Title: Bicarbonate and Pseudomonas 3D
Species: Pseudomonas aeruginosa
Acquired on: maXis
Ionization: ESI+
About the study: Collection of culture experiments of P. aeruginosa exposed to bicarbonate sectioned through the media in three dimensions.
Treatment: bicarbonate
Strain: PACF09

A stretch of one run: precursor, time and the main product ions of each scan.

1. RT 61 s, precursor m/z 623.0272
m=623.0206 h=100
m=539.9949 h=59
m=309.9747 h=56
m=349.9674 h=55
m=384.3360 h=50
m=241.9435 h=47
m=433.9693 h=43
m=519.9400 h=42
m=285.1247 h=41
m=451.8774 h=41
m=477.9872 h=41
m=415.9734 h=40
m=413.9889 h=36
m=484.6664 h=36
m=540.0743 h=35
m=558.0217 h=35
m=301.1320 h=34
m=149.0191 h=34
m=479.0160 h=34
m=292.9410 h=32
m=393.9782 h=32
m=587.7191 h=32

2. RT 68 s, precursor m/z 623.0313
m=623.0289 h=100
m=415.9731 h=41
m=450.2310 h=34
m=477.9712 h=32
m=329.9693 h=31
m=416.0380 h=31
m=208.9729 h=30
m=457.9810 h=29
m=413.9930 h=29
m=476.0004 h=26
m=436.7814 h=26
m=327.9611 h=25
m=561.1043 h=25
m=478.9899 h=24
m=590.7977 h=24
m=453.9545 h=24
m=475.8715 h=23
m=562.7441 h=23
m=289.9480 h=23
m=393.9743 h=23
m=441.7097 h=23
m=497.1919 h=23

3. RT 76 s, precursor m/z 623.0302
m=393.9779 h=100
m=623.0379 h=86
m=539.9956 h=79
m=355.4253 h=69
m=228.9094 h=64
m=390.9070 h=59
m=329.9622 h=57
m=357.8353 h=57
m=443.2194 h=57
m=253.9177 h=55
m=415.9763 h=53
m=531.2189 h=53
m=558.0219 h=53
m=318.9810 h=51
m=380.4028 h=51
m=413.9529 h=51
m=414.9564 h=51
m=455.9985 h=47
m=477.9904 h=47
m=555.2579 h=46
m=125.9936 h=45
m=289.9313 h=44

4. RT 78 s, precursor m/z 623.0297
m=540.0046 h=100
m=498.0747 h=78
m=351.9599 h=72
m=208.9673 h=67
m=313.2170 h=63
m=477.9668 h=62
m=457.9829 h=59
m=270.9402 h=57
m=450.0363 h=55
m=244.1687 h=54
m=339.2302 h=54
m=310.9521 h=53
m=386.0099 h=52
m=478.9946 h=52
m=552.3016 h=52
m=361.1821 h=51
m=589.9191 h=51
m=361.9116 h=48
m=415.9815 h=48
m=476.0409 h=48
m=455.9930 h=47
m=540.0822 h=46

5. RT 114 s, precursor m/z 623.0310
m=540.0117 h=100
m=623.0300 h=82
m=307.1502 h=57
m=558.0062 h=54
m=250.0305 h=49
m=323.9206 h=48
m=313.1503 h=47
m=295.1944 h=46
m=358.0685 h=43
m=464.4846 h=43
m=506.7405 h=43
m=620.4299 h=42
m=464.8317 h=41
m=373.9636 h=40
m=409.3513 h=38
m=477.9914 h=37
m=228.9125 h=36
m=332.8246 h=36
m=393.9746 h=36
m=395.9775 h=36
m=537.9981 h=36
m=562.7493 h=35

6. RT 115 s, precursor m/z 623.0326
m=540.0038 h=100
m=541.0157 h=91
m=366.9397 h=83
m=436.8818 h=81
m=231.0529 h=80
m=506.3652 h=78
m=394.7842 h=77
m=127.9896 h=76
m=353.9564 h=67
m=505.2654 h=67
m=352.9641 h=66
m=477.9800 h=66
m=442.9981 h=63
m=290.9343 h=62
m=289.0826 h=59
m=542.7764 h=57
m=129.9309 h=56
m=149.9331 h=55
m=377.2500 h=55
m=508.3217 h=54
m=271.1008 h=52
m=336.9608 h=52

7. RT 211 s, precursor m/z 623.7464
m=622.0277 h=100
m=539.9908 h=24
m=419.5161 h=18
m=127.0905 h=16
m=540.0193 h=16
m=592.3500 h=15
m=567.7681 h=15
m=499.2643 h=14
m=121.0802 h=14
m=268.9904 h=14
m=458.8043 h=14
m=204.9895 h=13
m=116.0911 h=13
m=289.9821 h=12
m=159.0739 h=12
m=479.2122 h=12
m=558.0168 h=12
m=621.9410 h=12
m=271.0973 h=11
m=373.1261 h=11
m=496.0140 h=11
m=353.9541 h=11

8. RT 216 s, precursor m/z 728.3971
m=371.1911 h=100
m=728.4029 h=38
m=308.1888 h=19
m=274.1427 h=18
m=372.1895 h=17
m=342.1724 h=15
m=217.1351 h=14
m=459.9839 h=14
m=666.7443 h=14
m=560.9440 h=13
m=608.6768 h=12
m=697.4129 h=12
m=471.0099 h=12
m=428.2036 h=12
m=246.1339 h=11
m=320.2529 h=11
m=380.1349 h=11
m=439.8358 h=11
m=359.1183 h=11
m=619.6967 h=10
m=185.0969 h=10
m=427.1883 h=10

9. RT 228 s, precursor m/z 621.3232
m=477.9892 h=100
m=424.7848 h=59
m=413.9248 h=58
m=226.2408 h=57
m=339.8164 h=56
m=540.0112 h=55
m=506.6916 h=54
m=541.0086 h=54
m=542.0262 h=54
m=578.2555 h=54
m=405.2076 h=52
m=410.8771 h=52
m=227.1730 h=50
m=316.8335 h=50
m=439.1364 h=50
m=358.3546 h=49
m=327.2348 h=48
m=404.8435 h=48
m=355.2045 h=47
m=274.9369 h=46
m=311.1767 h=45
m=559.7780 h=45

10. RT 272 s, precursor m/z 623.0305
m=623.0295 h=100
m=540.0071 h=79
m=382.1268 h=76
m=415.9864 h=62
m=468.3490 h=61
m=595.2526 h=61
m=344.0992 h=58
m=543.8565 h=57
m=540.0481 h=53
m=187.0962 h=52
m=245.9335 h=52
m=142.9459 h=51
m=243.0987 h=50
m=603.0081 h=50
m=382.9899 h=49
m=372.8081 h=48
m=457.3799 h=48
m=295.1744 h=45
m=367.8697 h=44
m=558.0220 h=44
m=102.0544 h=43
m=291.9338 h=43

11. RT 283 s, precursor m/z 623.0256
m=623.0291 h=100
m=204.9754 h=53
m=331.0864 h=52
m=281.9387 h=51
m=397.7954 h=49
m=84.0802 h=48
m=333.9535 h=48
m=254.9261 h=46
m=420.9018 h=45
m=549.7916 h=45
m=265.9250 h=44
m=307.9277 h=44
m=292.9176 h=42
m=251.1193 h=39
m=357.0914 h=38
m=373.0303 h=38
m=399.2279 h=37
m=488.8333 h=37
m=506.9064 h=37
m=291.0020 h=36
m=558.0139 h=36
m=270.9763 h=35

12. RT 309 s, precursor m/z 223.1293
m=179.0583 h=100
m=207.0514 h=30
m=152.0522 h=26
m=180.0558 h=25
m=153.0444 h=25
m=128.0508 h=16
m=130.0419 h=12
m=144.0459 h=11
m=91.0486 h=10
m=154.0500 h=10
m=77.9077 h=10
m=177.0466 h=10
m=121.0240 h=10
m=170.0603 h=10
m=90.0404 h=9
m=156.9825 h=9
m=129.0532 h=9
m=211.0733 h=8
m=125.0428 h=8
m=149.0227 h=8
m=195.0776 h=8
m=110.9785 h=8

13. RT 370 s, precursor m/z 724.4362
m=437.1916 h=100
m=438.1997 h=20
m=437.3091 h=10
m=236.1229 h=10
m=453.1678 h=9
m=439.2025 h=9
m=142.1624 h=8
m=420.8890 h=8
m=273.0611 h=8
m=454.1642 h=7
m=318.0833 h=7
m=351.2793 h=7
m=365.2467 h=7
m=202.1222 h=7
m=372.1473 h=6
m=562.5743 h=6
m=167.0690 h=6
m=453.2010 h=6
m=568.1230 h=6
m=293.1111 h=6
m=392.9531 h=6
m=398.2430 h=6

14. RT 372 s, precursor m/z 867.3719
m=453.1670 h=100
m=454.1730 h=26
m=455.1642 h=11
m=437.1875 h=7
m=456.1666 h=4
m=386.0375 h=4
m=453.2422 h=4
m=261.1525 h=4
m=163.1893 h=3
m=457.1626 h=3
m=514.9895 h=3
m=371.1592 h=3
m=454.0526 h=3
m=569.0670 h=3
m=486.3184 h=3
m=306.8578 h=3
m=452.9435 h=3
m=499.1625 h=3
m=224.0873 h=3
m=435.0928 h=3
m=453.9001 h=3
m=606.5589 h=3

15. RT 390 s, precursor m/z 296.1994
m=184.0756 h=100
m=185.0815 h=37
m=159.0678 h=20
m=186.0874 h=10
m=107.0850 h=10
m=212.1106 h=9
m=91.0297 h=8
m=188.0243 h=8
m=168.0820 h=7
m=155.0659 h=7
m=277.1401 h=7
m=172.0867 h=7
m=249.1266 h=7
m=280.1330 h=7
m=282.0459 h=7
m=174.8794 h=6
m=296.1958 h=6
m=184.2025 h=6
m=84.0712 h=6
m=108.0788 h=6
m=189.1626 h=6
m=207.0099 h=6

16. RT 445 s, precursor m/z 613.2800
m=335.1270 h=100
m=336.1259 h=37
m=301.1384 h=33
m=335.2225 h=12
m=337.2097 h=11
m=333.1961 h=11
m=333.2408 h=10
m=302.1494 h=9
m=307.2241 h=9
m=287.2070 h=8
m=337.2552 h=8
m=399.2445 h=8
m=283.2558 h=7
m=245.0790 h=7
m=119.1026 h=7
m=142.9531 h=7
m=566.3826 h=7
m=337.2802 h=6
m=125.0608 h=6
m=277.2064 h=6
m=339.1490 h=6
m=214.1023 h=6

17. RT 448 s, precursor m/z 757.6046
m=390.2959 h=100
m=391.2981 h=37
m=184.0715 h=23
m=657.6810 h=5
m=661.5835 h=5
m=735.3870 h=4
m=369.1002 h=4
m=391.2295 h=4
m=204.0798 h=4
m=436.8232 h=4
m=125.9735 h=4
m=184.1117 h=4
m=388.2470 h=4
m=121.0999 h=4
m=368.0521 h=4
m=503.2830 h=4
m=380.7944 h=4
m=390.4002 h=4
m=413.2495 h=4
m=487.3662 h=4
m=491.2267 h=4
m=392.3059 h=4

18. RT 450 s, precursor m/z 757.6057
m=184.0727 h=100
m=390.2961 h=48
m=389.2858 h=19
m=185.0771 h=19
m=527.3238 h=17
m=391.2941 h=14
m=388.2942 h=13
m=496.3684 h=12
m=279.1253 h=11
m=341.2943 h=11
m=356.8209 h=11
m=149.0192 h=11
m=164.9230 h=11
m=471.1788 h=11
m=393.2203 h=10
m=424.2672 h=10
m=433.2330 h=10
m=665.3140 h=10
m=421.8687 h=10
m=395.2343 h=10
m=186.0829 h=9
m=348.2556 h=9

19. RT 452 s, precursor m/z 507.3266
m=507.3321 h=100
m=171.1375 h=19
m=153.1253 h=18
m=125.0717 h=14
m=135.1166 h=14
m=233.1213 h=11
m=136.0533 h=11
m=156.0748 h=10
m=195.0083 h=10
m=114.0676 h=10
m=161.1340 h=10
m=173.0571 h=10
m=142.9435 h=10
m=140.0682 h=9
m=301.1509 h=9
m=226.1662 h=9
m=121.0673 h=9
m=431.3488 h=9
m=327.2386 h=9
m=489.3084 h=9
m=172.8872 h=8
m=392.3552 h=8

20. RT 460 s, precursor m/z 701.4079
m=701.4089 h=100
m=184.0730 h=84
m=409.2930 h=32
m=410.2942 h=26
m=315.1061 h=22
m=503.2482 h=13
m=124.9984 h=9
m=357.1875 h=9
m=556.3493 h=8
m=555.3508 h=8
m=343.2184 h=7
m=345.2246 h=7
m=443.2328 h=7
m=207.1270 h=7
m=399.1806 h=7
m=500.7942 h=6
m=316.1097 h=6
m=141.0722 h=6
m=283.2589 h=6
m=103.0387 h=6
m=200.1718 h=5
m=251.2960 h=5

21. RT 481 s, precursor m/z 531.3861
m=531.3890 h=100
m=413.2987 h=15
m=174.0602 h=12
m=291.2243 h=11
m=196.0535 h=11
m=119.0809 h=11
m=528.4974 h=10
m=172.9892 h=10
m=200.1184 h=10
m=415.2812 h=9
m=149.9941 h=9
m=203.0790 h=9
m=205.0610 h=9
m=279.1922 h=9
m=288.3230 h=9
m=89.0586 h=8
m=157.0848 h=8
m=202.0323 h=8
m=247.1976 h=8
m=264.9570 h=8
m=195.0056 h=8
m=371.3856 h=8

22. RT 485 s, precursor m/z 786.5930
m=184.0724 h=100
m=185.0756 h=16
m=605.5462 h=13
m=194.9969 h=11
m=195.0217 h=10
m=186.0813 h=9
m=427.2024 h=9
m=786.5996 h=9
m=197.1008 h=8
m=784.5775 h=7
m=306.1891 h=7
m=354.0435 h=7
m=389.2578 h=7
m=554.7750 h=7
m=338.1251 h=6
m=413.2086 h=6
m=621.4397 h=6
m=647.5840 h=6
m=370.8944 h=6
m=399.2550 h=6
m=282.9103 h=6
m=415.2841 h=6

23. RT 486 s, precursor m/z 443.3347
m=443.3339 h=100
m=313.2239 h=16
m=261.1275 h=15
m=385.1627 h=12
m=107.0539 h=12
m=124.9359 h=12
m=441.3548 h=12
m=78.9179 h=11
m=229.1259 h=11
m=151.0717 h=11
m=176.9908 h=11
m=277.2188 h=11
m=380.8524 h=11
m=187.0031 h=10
m=264.0383 h=10
m=383.3586 h=10
m=354.2681 h=10
m=441.3191 h=10
m=340.1716 h=10
m=257.0695 h=10
m=427.2748 h=10
m=86.1007 h=10

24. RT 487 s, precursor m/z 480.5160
m=480.5132 h=100
m=254.2793 h=20
m=185.1001 h=16
m=456.5596 h=15
m=175.1475 h=15
m=230.1445 h=15
m=225.0049 h=14
m=319.2265 h=14
m=464.5152 h=14
m=339.2307 h=14
m=184.0630 h=14
m=95.0870 h=13
m=242.2780 h=13
m=263.0159 h=13
m=418.2189 h=13
m=326.1536 h=13
m=187.0659 h=13
m=315.2153 h=13
m=214.1166 h=12
m=309.1046 h=12
m=462.9742 h=12
m=428.1636 h=12

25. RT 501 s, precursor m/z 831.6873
m=184.0732 h=100
m=124.9984 h=21
m=551.5199 h=21
m=185.0712 h=16
m=86.0974 h=13
m=547.3931 h=12
m=204.0812 h=11
m=283.0173 h=11
m=253.2749 h=11
m=378.2731 h=11
m=421.2274 h=11
m=344.7992 h=10
m=831.6960 h=10
m=440.6909 h=10
m=165.1578 h=10
m=415.1059 h=10
m=329.0383 h=10
m=283.9946 h=9
m=481.2983 h=9
m=216.7565 h=9
m=273.0544 h=9
m=652.1459 h=9

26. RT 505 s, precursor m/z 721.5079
m=721.5031 h=100
m=184.0732 h=77
m=577.5152 h=40
m=578.5284 h=33
m=365.2190 h=29
m=181.1646 h=22
m=145.0257 h=18
m=393.3124 h=17
m=227.2182 h=17
m=378.2661 h=17
m=579.5307 h=17
m=374.2523 h=16
m=363.2518 h=15
m=367.1835 h=15
m=407.2831 h=13
m=367.2444 h=13
m=185.0811 h=13
m=275.2140 h=13
m=603.3213 h=12
m=199.2363 h=12
m=421.2233 h=12
m=361.2787 h=12

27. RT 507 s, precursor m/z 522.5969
m=522.5974 h=100
m=282.2857 h=19
m=317.2262 h=18
m=383.3394 h=17
m=355.0208 h=16
m=508.0703 h=16
m=237.2209 h=15
m=164.9945 h=15
m=173.0857 h=15
m=125.0960 h=14
m=296.1275 h=14
m=270.3105 h=13
m=298.1422 h=13
m=372.2589 h=13
m=520.4528 h=13
m=184.0709 h=13
m=381.3222 h=13
m=222.0861 h=13
m=217.0026 h=12
m=265.1540 h=12
m=264.2687 h=12
m=482.5206 h=12

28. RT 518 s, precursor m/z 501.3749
m=501.3740 h=100
m=123.0790 h=19
m=196.0228 h=17
m=101.0788 h=16
m=419.3621 h=16
m=178.9934 h=15
m=371.2438 h=15
m=218.8193 h=15
m=207.0984 h=14
m=448.2014 h=14
m=164.9437 h=14
m=237.1570 h=14
m=455.3161 h=13
m=199.0512 h=13
m=332.2668 h=13
m=283.2522 h=13
m=208.9447 h=12
m=333.1987 h=12
m=292.1597 h=12
m=179.0599 h=12
m=341.9674 h=12
m=270.2376 h=12

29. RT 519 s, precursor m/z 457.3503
m=457.3504 h=100
m=81.0692 h=20
m=428.1757 h=13
m=230.2439 h=13
m=442.2704 h=12
m=297.2028 h=11
m=455.4897 h=11
m=165.1121 h=10
m=184.1088 h=10
m=325.2925 h=10
m=351.2670 h=10
m=427.3412 h=10
m=153.0574 h=10
m=87.9701 h=9
m=454.4882 h=9
m=243.1109 h=9
m=339.1464 h=9
m=107.0869 h=9
m=344.7961 h=8
m=157.0847 h=8
m=177.0916 h=8
m=307.2201 h=8

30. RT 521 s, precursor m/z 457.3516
m=457.3495 h=100
m=175.1499 h=21
m=161.1346 h=14
m=216.0812 h=13
m=315.2149 h=13
m=231.2008 h=12
m=165.0072 h=12
m=174.1490 h=12
m=102.0643 h=12
m=183.1282 h=11
m=416.2653 h=11
m=137.0985 h=10
m=252.2702 h=10
m=454.5056 h=10
m=278.8928 h=10
m=191.0093 h=9
m=259.1325 h=9
m=414.2562 h=9
m=210.0924 h=9
m=316.1154 h=9
m=97.0624 h=9
m=430.1890 h=9

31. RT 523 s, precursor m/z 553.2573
m=553.2546 h=100
m=551.6284 h=29
m=550.6357 h=22
m=184.0719 h=17
m=259.0846 h=15
m=339.2523 h=15
m=378.3702 h=14
m=399.0053 h=14
m=137.0636 h=14
m=273.1500 h=14
m=325.2241 h=14
m=149.1309 h=13
m=259.1230 h=13
m=102.0041 h=13
m=188.0621 h=13
m=305.2441 h=13
m=253.1107 h=13
m=212.2357 h=12
m=132.0488 h=12
m=203.0645 h=12
m=315.1973 h=12
m=123.1164 h=12

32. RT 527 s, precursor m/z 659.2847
m=659.2856 h=100
m=503.5016 h=29
m=502.4951 h=22
m=521.5081 h=17
m=132.9822 h=12
m=334.9999 h=12
m=361.3215 h=12
m=582.2643 h=11
m=124.0886 h=11
m=193.1000 h=11
m=315.1687 h=11
m=637.8342 h=11
m=264.2680 h=10
m=520.5020 h=10
m=130.0938 h=10
m=173.0986 h=10
m=179.1339 h=10
m=282.2821 h=10
m=339.2628 h=10
m=361.2762 h=10
m=390.3567 h=10
m=327.1552 h=10

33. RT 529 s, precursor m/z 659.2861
m=659.2860 h=100
m=363.2511 h=11
m=520.5210 h=9
m=639.3069 h=9
m=149.0872 h=8
m=502.4979 h=8
m=488.4071 h=8
m=373.2645 h=8
m=264.2762 h=8
m=471.1142 h=7
m=330.2839 h=7
m=521.3196 h=7
m=542.0818 h=7
m=361.2730 h=7
m=181.1646 h=7
m=393.0836 h=7
m=405.2956 h=7
m=335.1824 h=7
m=135.0766 h=7
m=294.2050 h=7
m=337.9685 h=7
m=459.0771 h=7

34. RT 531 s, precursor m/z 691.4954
m=691.4976 h=100
m=184.0745 h=23
m=133.0855 h=10
m=185.0700 h=9
m=551.5117 h=8
m=350.2666 h=8
m=427.3693 h=8
m=365.2658 h=7
m=349.2093 h=7
m=413.2695 h=6
m=86.0970 h=6
m=385.2798 h=6
m=671.4597 h=5
m=353.1616 h=5
m=372.1820 h=5
m=362.1913 h=5
m=377.2572 h=5
m=575.2332 h=5
m=356.1001 h=5
m=402.1719 h=5
m=157.0770 h=5
m=359.2654 h=5

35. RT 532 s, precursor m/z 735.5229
m=184.0728 h=100
m=735.5278 h=19
m=185.0748 h=14
m=124.9987 h=6
m=86.0952 h=6
m=731.6097 h=5
m=377.2710 h=4
m=733.5624 h=4
m=119.0849 h=4
m=266.2588 h=4
m=309.2648 h=4
m=90.0630 h=4
m=366.1477 h=4
m=265.2769 h=4
m=441.3506 h=4
m=49.9513 h=3
m=98.9872 h=3
m=353.1915 h=3
m=423.1432 h=3
m=592.5298 h=3
m=144.0672 h=3
m=204.0939 h=3

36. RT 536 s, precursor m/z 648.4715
m=648.4755 h=100
m=264.2631 h=39
m=365.2856 h=18
m=161.1063 h=18
m=90.9747 h=18
m=320.8660 h=17
m=393.2830 h=16
m=192.1377 h=16
m=208.0320 h=16
m=341.2401 h=16
m=378.3089 h=16
m=646.4004 h=16
m=265.2724 h=15
m=317.1984 h=15
m=532.3567 h=15
m=213.0447 h=15
m=455.2950 h=15
m=488.2847 h=15
m=124.0801 h=15
m=207.9948 h=15
m=289.2519 h=15
m=134.0874 h=14

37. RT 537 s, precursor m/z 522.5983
m=522.5962 h=100
m=123.1142 h=7
m=377.2731 h=7
m=379.1867 h=7
m=251.0847 h=7
m=270.2701 h=7
m=97.1037 h=7
m=264.2771 h=7
m=335.2662 h=7
m=255.9746 h=6
m=271.3299 h=6
m=263.1576 h=6
m=264.1065 h=6
m=101.0727 h=6
m=177.1075 h=6
m=270.3170 h=6
m=397.2604 h=6
m=480.5276 h=6
m=236.1599 h=6
m=259.1104 h=6
m=184.0710 h=5
m=353.3563 h=5

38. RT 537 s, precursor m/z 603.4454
m=603.4405 h=100
m=397.3664 h=9
m=332.2752 h=8
m=314.9505 h=7
m=95.0869 h=7
m=186.0667 h=6
m=167.0693 h=6
m=184.8891 h=6
m=154.0920 h=6
m=390.3142 h=6
m=601.5123 h=6
m=126.0540 h=6
m=453.6969 h=6
m=120.9688 h=6
m=175.1527 h=6
m=363.1608 h=6
m=248.1640 h=5
m=501.1141 h=5
m=281.0349 h=5
m=320.2429 h=5
m=277.1828 h=5
m=344.3164 h=5

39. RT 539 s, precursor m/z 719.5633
m=184.0735 h=100
m=577.5158 h=26
m=578.5206 h=11
m=185.0740 h=10
m=719.5689 h=7
m=579.5283 h=6
m=109.1008 h=5
m=95.0875 h=4
m=125.0010 h=3
m=265.2585 h=3
m=121.0987 h=3
m=166.0581 h=3
m=309.2948 h=3
m=125.1159 h=3
m=131.8810 h=3
m=137.1338 h=3
m=164.1044 h=2
m=186.0663 h=2
m=583.3754 h=2
m=127.1474 h=2
m=104.1072 h=2
m=99.1196 h=2

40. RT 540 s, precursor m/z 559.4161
m=559.4134 h=100
m=517.3217 h=22
m=517.3538 h=14
m=123.9469 h=14
m=195.0064 h=13
m=155.1025 h=12
m=160.0806 h=12
m=367.2969 h=12
m=144.1338 h=11
m=225.0967 h=11
m=177.0912 h=11
m=123.1206 h=11
m=159.0361 h=10
m=218.1399 h=10
m=536.1962 h=10
m=217.0316 h=10
m=223.0733 h=10
m=279.1481 h=10
m=279.1981 h=10
m=522.5493 h=10
m=197.0980 h=9
m=165.1219 h=9

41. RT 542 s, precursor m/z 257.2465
m=175.0625 h=100
m=147.0677 h=63
m=130.0643 h=23
m=146.0623 h=21
m=188.0680 h=19
m=176.0769 h=19
m=187.8715 h=16
m=189.0726 h=14
m=186.0655 h=14
m=155.0905 h=12
m=212.8793 h=12
m=216.1283 h=12
m=93.0568 h=11
m=175.0134 h=11
m=126.0228 h=11
m=174.0575 h=11
m=132.0330 h=10
m=135.0582 h=10
m=66.0987 h=8
m=169.0768 h=8
m=129.0668 h=8
m=208.9820 h=8

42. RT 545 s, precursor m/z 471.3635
m=471.3687 h=100
m=468.5381 h=25
m=469.3445 h=18
m=191.1879 h=18
m=140.0679 h=17
m=118.0849 h=14
m=170.9816 h=13
m=135.1157 h=13
m=202.1618 h=13
m=298.2382 h=13
m=469.2538 h=12
m=237.0708 h=11
m=469.3767 h=11
m=177.1258 h=11
m=299.1727 h=11
m=321.2429 h=11
m=400.6546 h=11
m=268.8469 h=11
m=272.2931 h=11
m=392.9020 h=11
m=100.1157 h=10
m=201.9301 h=10

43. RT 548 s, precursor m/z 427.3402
m=427.3375 h=100
m=324.3245 h=39
m=282.3526 h=17
m=111.0685 h=17
m=311.2905 h=16
m=185.0160 h=15
m=147.1108 h=14
m=376.0269 h=14
m=280.3387 h=14
m=326.3256 h=14
m=165.0251 h=13
m=157.1095 h=13
m=121.0278 h=13
m=135.1181 h=13
m=139.1122 h=13
m=237.1903 h=13
m=105.0805 h=13
m=325.3326 h=13
m=102.0864 h=12
m=217.9495 h=12
m=247.2347 h=12
m=265.2609 h=12

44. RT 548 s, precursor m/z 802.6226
m=184.0729 h=100
m=89.0596 h=15
m=802.6172 h=14
m=661.6149 h=12
m=161.1152 h=12
m=270.0118 h=10
m=375.1947 h=10
m=127.1072 h=10
m=120.0893 h=9
m=285.8067 h=9
m=87.0385 h=9
m=354.2160 h=9
m=659.1143 h=9
m=765.4597 h=9
m=184.1248 h=9
m=485.3718 h=9
m=534.1713 h=9
m=331.1369 h=9
m=421.2809 h=8
m=659.5967 h=8
m=177.1095 h=8
m=658.1196 h=8

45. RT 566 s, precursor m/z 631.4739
m=631.4736 h=100
m=356.1600 h=13
m=335.2693 h=12
m=124.0842 h=11
m=327.1086 h=11
m=347.2433 h=11
m=427.2747 h=11
m=448.3519 h=11
m=184.0724 h=11
m=109.0997 h=10
m=281.1178 h=10
m=115.1484 h=10
m=89.0621 h=10
m=451.2017 h=10
m=499.2684 h=10
m=335.1238 h=10
m=264.1610 h=10
m=264.2806 h=9
m=248.1667 h=9
m=249.1572 h=9
m=322.3232 h=9
m=341.3090 h=9

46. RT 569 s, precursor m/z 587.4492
m=587.4476 h=100
m=542.4386 h=15
m=415.2567 h=12
m=307.2177 h=11
m=203.1752 h=10
m=124.0889 h=10
m=276.1494 h=10
m=390.2633 h=10
m=585.3326 h=10
m=259.0721 h=9
m=397.3715 h=9
m=166.1303 h=9
m=333.2131 h=9
m=157.1345 h=9
m=249.0730 h=9
m=383.2815 h=9
m=165.1607 h=9
m=241.1963 h=9
m=256.2610 h=9
m=457.2904 h=9
m=259.2705 h=9
m=371.2321 h=9

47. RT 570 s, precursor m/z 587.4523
m=587.4506 h=100
m=363.2517 h=13
m=229.0028 h=12
m=81.0692 h=11
m=193.1141 h=11
m=235.1468 h=9
m=272.1359 h=9
m=305.1956 h=9
m=302.1440 h=9
m=305.2462 h=9
m=261.2714 h=9
m=189.1131 h=9
m=405.3397 h=9
m=279.2749 h=8
m=307.2410 h=8
m=365.3232 h=8
m=401.1684 h=8
m=443.3160 h=8
m=155.0459 h=8
m=288.1877 h=8
m=329.3057 h=8
m=156.0772 h=8

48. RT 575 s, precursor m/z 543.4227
m=543.4229 h=100
m=270.2376 h=12
m=526.2743 h=12
m=136.1253 h=12
m=197.0595 h=12
m=168.0832 h=11
m=311.0473 h=11
m=319.3367 h=11
m=356.3109 h=11
m=373.2995 h=11
m=103.0488 h=11
m=301.3122 h=11
m=160.0785 h=11
m=237.1478 h=10
m=337.1581 h=10
m=147.1183 h=10
m=285.1287 h=10
m=277.2525 h=10
m=218.0056 h=10
m=541.8649 h=10
m=149.0922 h=10
m=395.2704 h=10

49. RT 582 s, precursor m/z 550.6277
m=550.6285 h=100
m=97.1253 h=12
m=492.5412 h=10
m=502.3878 h=10
m=111.1189 h=10
m=295.1504 h=10
m=151.0617 h=9
m=307.2212 h=9
m=155.1029 h=9
m=196.0673 h=9
m=379.2024 h=9
m=265.0799 h=8
m=143.0005 h=8
m=282.2779 h=8
m=302.1649 h=8
m=325.3321 h=8
m=369.3121 h=8
m=534.5510 h=8
m=126.0540 h=8
m=505.2522 h=8
m=547.3664 h=8
m=184.0711 h=7

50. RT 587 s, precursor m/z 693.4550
m=693.4529 h=100
m=551.4984 h=19
m=288.1990 h=14
m=505.3584 h=14
m=506.3453 h=14
m=239.2364 h=13
m=221.2543 h=12
m=691.4979 h=12
m=405.3231 h=11
m=552.5026 h=11
m=168.0571 h=11
m=227.1997 h=11
m=277.2188 h=11
m=305.2161 h=10
m=348.2239 h=10
m=437.2593 h=10
m=482.5333 h=10
m=437.2066 h=9
m=547.2397 h=9
m=138.0567 h=9
m=298.2209 h=9
m=498.4560 h=9

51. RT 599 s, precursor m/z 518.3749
m=361.1924 h=100
m=417.2540 h=51
m=305.1293 h=34
m=418.2612 h=32
m=362.1930 h=23
m=474.3247 h=22
m=306.1331 h=18
m=473.3204 h=18
m=205.0949 h=13
m=85.1014 h=13
m=249.0779 h=13
m=184.0682 h=11
m=373.0379 h=11
m=515.4677 h=11
m=165.1106 h=10
m=213.0444 h=10
m=124.0865 h=10
m=174.9895 h=10
m=166.1096 h=9
m=270.3223 h=9
m=95.0287 h=9
m=218.9866 h=9

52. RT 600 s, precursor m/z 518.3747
m=361.1927 h=100
m=417.2571 h=53
m=270.3139 h=37
m=515.3951 h=34
m=305.1272 h=29
m=473.3163 h=28
m=362.1936 h=25
m=474.3941 h=23
m=124.0874 h=17
m=249.0762 h=17
m=265.1706 h=17
m=98.9891 h=16
m=203.1805 h=16
m=310.7101 h=16
m=333.2742 h=16
m=327.2704 h=15
m=137.0908 h=15
m=515.3630 h=14
m=98.0933 h=14
m=235.2563 h=14
m=233.0753 h=14
m=270.2730 h=13

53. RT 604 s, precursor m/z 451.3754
m=436.4814 h=100
m=240.2343 h=92
m=202.2185 h=63
m=254.2781 h=62
m=226.2512 h=53
m=271.2706 h=53
m=449.1989 h=51
m=254.2456 h=49
m=253.2595 h=47
m=84.0838 h=42
m=81.0692 h=41
m=165.0993 h=41
m=227.1176 h=41
m=449.2855 h=40
m=157.1045 h=39
m=114.0909 h=38
m=111.0958 h=37
m=448.3501 h=37
m=312.2857 h=35
m=163.1486 h=34
m=185.0215 h=34
m=124.0866 h=34

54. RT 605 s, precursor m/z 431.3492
m=431.3505 h=100
m=109.1011 h=72
m=110.0716 h=58
m=153.1336 h=57
m=415.1444 h=55
m=97.1017 h=52
m=429.3886 h=49
m=170.9948 h=49
m=336.2495 h=49
m=416.1620 h=49
m=249.0885 h=46
m=206.1068 h=45
m=219.9791 h=45
m=179.1076 h=44
m=228.9938 h=44
m=110.1049 h=43
m=221.1304 h=43
m=387.2804 h=43
m=86.8791 h=43
m=347.2400 h=43
m=390.2080 h=43
m=149.0290 h=42

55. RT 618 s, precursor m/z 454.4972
m=454.4924 h=100
m=258.2800 h=16
m=254.2857 h=15
m=436.4904 h=15
m=218.1314 h=9
m=452.5167 h=9
m=95.0868 h=9
m=395.3804 h=8
m=282.3135 h=8
m=125.0204 h=8
m=198.2200 h=8
m=227.2591 h=8
m=226.2536 h=8
m=111.1177 h=8
m=135.0834 h=7
m=239.1628 h=7
m=349.3097 h=7
m=394.3652 h=7
m=164.1504 h=7
m=121.1021 h=7
m=210.0635 h=7
m=109.1039 h=7

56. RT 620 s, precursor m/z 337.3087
m=107.0849 h=100
m=88.0763 h=87
m=270.3258 h=59
m=100.1099 h=55
m=281.0751 h=53
m=125.1340 h=52
m=198.2191 h=52
m=147.0483 h=50
m=296.1826 h=49
m=162.0613 h=49
m=280.1893 h=49
m=123.0768 h=48
m=210.0610 h=47
m=218.1170 h=47
m=213.1151 h=46
m=120.0981 h=45
m=169.0768 h=45
m=197.1348 h=45
m=267.1259 h=44
m=299.3176 h=44
m=225.1122 h=42
m=240.0739 h=41

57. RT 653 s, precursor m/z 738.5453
m=738.5441 h=100
m=184.0695 h=37
m=207.1208 h=20
m=62.9548 h=17
m=601.5117 h=17
m=599.5013 h=14
m=433.1167 h=13
m=545.2373 h=13
m=151.0961 h=12
m=703.2310 h=12
m=185.1294 h=12
m=712.3585 h=12
m=604.4961 h=11
m=190.0571 h=11
m=373.1450 h=11
m=283.2615 h=11
m=735.5087 h=10
m=399.1637 h=10
m=120.9621 h=10
m=593.3417 h=10
m=318.1719 h=10
m=387.1664 h=10

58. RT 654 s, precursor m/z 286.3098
m=175.0618 h=100
m=186.0544 h=71
m=188.0693 h=44
m=147.0671 h=35
m=174.0552 h=24
m=187.0591 h=21
m=146.0581 h=18
m=130.0660 h=18
m=133.1060 h=15
m=131.0713 h=15
m=116.9736 h=13
m=189.0810 h=13
m=132.0966 h=13
m=160.0740 h=12
m=99.0800 h=11
m=148.0855 h=11
m=163.0925 h=11
m=171.0751 h=11
m=199.9688 h=11
m=224.8731 h=11
m=159.0687 h=11
m=102.0421 h=11

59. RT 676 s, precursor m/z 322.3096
m=322.3138 h=100
m=152.1214 h=16
m=295.1323 h=15
m=213.1396 h=15
m=93.0584 h=14
m=205.0431 h=14
m=79.9542 h=14
m=255.1349 h=14
m=111.0431 h=13
m=183.1089 h=13
m=219.7781 h=13
m=152.9979 h=13
m=158.0673 h=13
m=266.1285 h=13
m=275.2163 h=13
m=281.1307 h=13
m=282.1458 h=13
m=320.2988 h=13
m=269.0583 h=12
m=290.2083 h=12
m=283.3080 h=12
m=199.1739 h=12

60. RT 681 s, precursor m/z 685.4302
m=685.4332 h=100
m=175.1023 h=12
m=373.2706 h=12
m=485.3578 h=11
m=358.2147 h=11
m=177.0092 h=11
m=276.0119 h=10
m=463.3194 h=9
m=665.4579 h=9
m=167.1434 h=9
m=381.1547 h=9
m=536.5229 h=9
m=664.4415 h=9
m=349.2498 h=9
m=521.4365 h=9
m=218.0871 h=8
m=232.0869 h=8
m=407.2380 h=8
m=223.0525 h=8
m=308.8032 h=8
m=524.0770 h=8
m=599.3945 h=8

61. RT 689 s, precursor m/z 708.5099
m=663.4509 h=100
m=607.3893 h=99
m=551.3286 h=79
m=495.2613 h=53
m=664.4523 h=39
m=608.3969 h=34
m=552.3275 h=24
m=609.3989 h=20
m=665.4520 h=16
m=496.2757 h=15
m=551.4060 h=12
m=439.2021 h=11
m=441.2087 h=9
m=198.8518 h=7
m=335.1348 h=7
m=167.1024 h=7
m=132.1035 h=7
m=316.2355 h=7
m=427.1803 h=7
m=450.3409 h=7
m=303.2434 h=7
m=611.8051 h=7

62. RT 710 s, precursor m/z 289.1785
m=175.0628 h=100
m=176.0620 h=93
m=188.0712 h=88
m=202.0842 h=49
m=287.1918 h=46
m=93.0471 h=41
m=107.0580 h=37
m=175.1080 h=36
m=150.1058 h=33
m=128.0614 h=33
m=148.0836 h=33
m=161.0934 h=32
m=146.0562 h=32
m=166.1019 h=32
m=171.1012 h=32
m=83.0607 h=31
m=147.0692 h=30
m=189.1649 h=30
m=189.1430 h=29
m=154.0647 h=29
m=121.0627 h=28
m=187.0631 h=28

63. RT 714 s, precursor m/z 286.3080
m=175.0622 h=100
m=188.0711 h=48
m=186.0530 h=40
m=124.0865 h=28
m=146.0591 h=23
m=187.0581 h=22
m=189.0759 h=20
m=240.2245 h=18
m=174.1038 h=15
m=174.0559 h=14
m=176.0665 h=14
m=148.0871 h=14
m=107.0606 h=14
m=159.0715 h=11
m=147.0717 h=11
m=242.1623 h=11
m=203.1232 h=10
m=219.0711 h=10
m=162.1111 h=10
m=185.0775 h=10
m=95.0807 h=9
m=135.1106 h=9
